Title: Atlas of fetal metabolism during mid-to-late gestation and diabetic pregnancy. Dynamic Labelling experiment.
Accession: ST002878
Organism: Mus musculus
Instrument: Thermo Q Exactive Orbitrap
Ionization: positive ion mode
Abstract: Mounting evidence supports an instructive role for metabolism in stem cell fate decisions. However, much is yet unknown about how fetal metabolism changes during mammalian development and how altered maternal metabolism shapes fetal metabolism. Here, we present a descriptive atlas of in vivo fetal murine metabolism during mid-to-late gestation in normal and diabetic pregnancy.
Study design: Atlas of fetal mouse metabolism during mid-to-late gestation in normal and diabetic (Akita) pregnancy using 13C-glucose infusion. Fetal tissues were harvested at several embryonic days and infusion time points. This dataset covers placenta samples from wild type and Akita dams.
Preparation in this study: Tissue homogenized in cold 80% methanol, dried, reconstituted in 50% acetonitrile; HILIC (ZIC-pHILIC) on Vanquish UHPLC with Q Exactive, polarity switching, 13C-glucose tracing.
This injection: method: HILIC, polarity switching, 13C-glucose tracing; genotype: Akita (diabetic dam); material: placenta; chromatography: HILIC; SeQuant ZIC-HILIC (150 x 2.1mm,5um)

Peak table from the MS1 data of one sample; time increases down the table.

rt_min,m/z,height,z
2.12,186.1232,2.2e4,-
2.12,117.0909,1.9e4,-
2.17,168.9455,4.7e4,-
2.17,141.1130,3.5e4,-
2.17,212.0323,3.5e4,-
2.17,146.0597,3.4e4,-
2.17,255.1442,2.7e4,-
2.17,115.0946,2.4e4,-
2.17,233.0912,2.0e4,-
2.17,112.0872,1.6e4,-
2.17,332.8673,1.5e4,-
2.17,317.9958,8.2e3,-
2.17,124.0426,7.9e3,-
2.17,146.1648,6.8e3,-
2.17,139.0498,6.7e3,-
2.17,105.0740,6.4e3,-
2.23,112.1079,2.5e4,-
2.23,167.0698,1.4e4,-
2.23,130.0649,1.2e4,-
2.23,398.8389,9.0e3,-
2.23,251.0258,6.4e3,-
2.23,117.1020,5.7e3,-
2.28,90.0916,4.1e4,-
2.28,198.0520,2.7e4,-
2.28,229.0441,6.9e3,-
2.28,111.0441,5.8e3,-
2.28,197.0892,5.7e3,-
2.28,116.1069,4.2e3,-
2.34,208.1537,7.2e4,1
2.34,292.8750,2.4e4,-
2.34,134.0808,1.9e4,-
2.34,226.9036,1.3e4,-
2.34,112.0506,1.2e4,-
2.34,284.8621,7.0e3,-
2.34,113.1182,6.9e3,-
2.34,350.8336,5.9e3,-
2.34,101.0791,5.2e3,-
2.39,136.0614,4.3e4,-
2.39,169.0604,1.5e4,-
2.39,204.0320,1.3e4,-
2.39,213.0838,1.1e4,-
2.39,143.0811,5.8e3,-
2.39,222.1217,4.9e3,-
2.45,121.9660,4.1e4,-
2.45,112.1170,3.3e4,-
2.45,103.9557,2.1e4,-
2.45,123.9641,1.8e4,-
2.45,183.0734,1.5e4,-
2.50,124.0866,3.1e4,-
2.50,80.9482,1.2e4,-
2.50,112.1185,1.0e4,-
2.50,438.8305,4.8e3,-
2.56,123.0488,7.9e4,-
2.56,130.0859,5.5e4,-
2.56,125.0704,3.2e4,-
2.56,170.0918,1.7e4,-
2.56,161.0915,1.7e4,-
2.56,302.3040,1.6e4,-
2.56,285.2886,1.4e4,-
2.56,265.0783,7.4e3,-
2.56,205.1177,6.0e3,-
2.61,127.0498,5.7e4,-
2.61,221.1689,3.0e4,-
2.61,123.0406,1.7e4,-
2.61,244.9317,9.0e3,-
2.61,113.1183,8.9e3,-
2.61,123.0384,8.6e3,-
2.61,110.0714,8.4e3,-
2.61,314.0161,7.1e3,-
2.61,140.9586,6.3e3,-
2.61,82.9452,6.1e3,-
2.61,96.0789,4.1e3,-
2.67,119.0602,2.6e4,-
2.67,154.0493,2.5e4,-
2.67,80.0497,2.2e4,-
2.67,96.0446,1.6e4,-
2.67,292.0344,1.2e4,-
2.67,175.0471,9.4e3,-
2.67,186.9115,6.6e3,-
2.67,175.0894,5.3e3,-
2.67,294.0316,4.7e3,-
2.67,218.1096,4.7e3,-
2.72,95.0857,8.0e4,-
2.72,136.0386,2.6e4,-
2.72,220.1317,2.0e4,-
2.72,125.1071,2.0e4,-
2.72,206.0805,1.8e4,-
2.72,169.0575,8.1e3,-
2.72,88.0396,4.2e3,-
2.72,314.1778,3.7e3,-
2.78,112.1161,4.1e4,-
2.78,113.1091,1.9e4,-
2.78,250.0923,1.0e4,-
2.78,122.0600,7.9e3,-
2.78,85.0763,5.3e3,-
2.78,406.2011,4.5e3,-
2.84,112.1081,2.9e4,-
2.84,124.0389,1.5e4,-
2.84,89.0793,4.3e3,-
2.90,114.0548,5.7e4,-
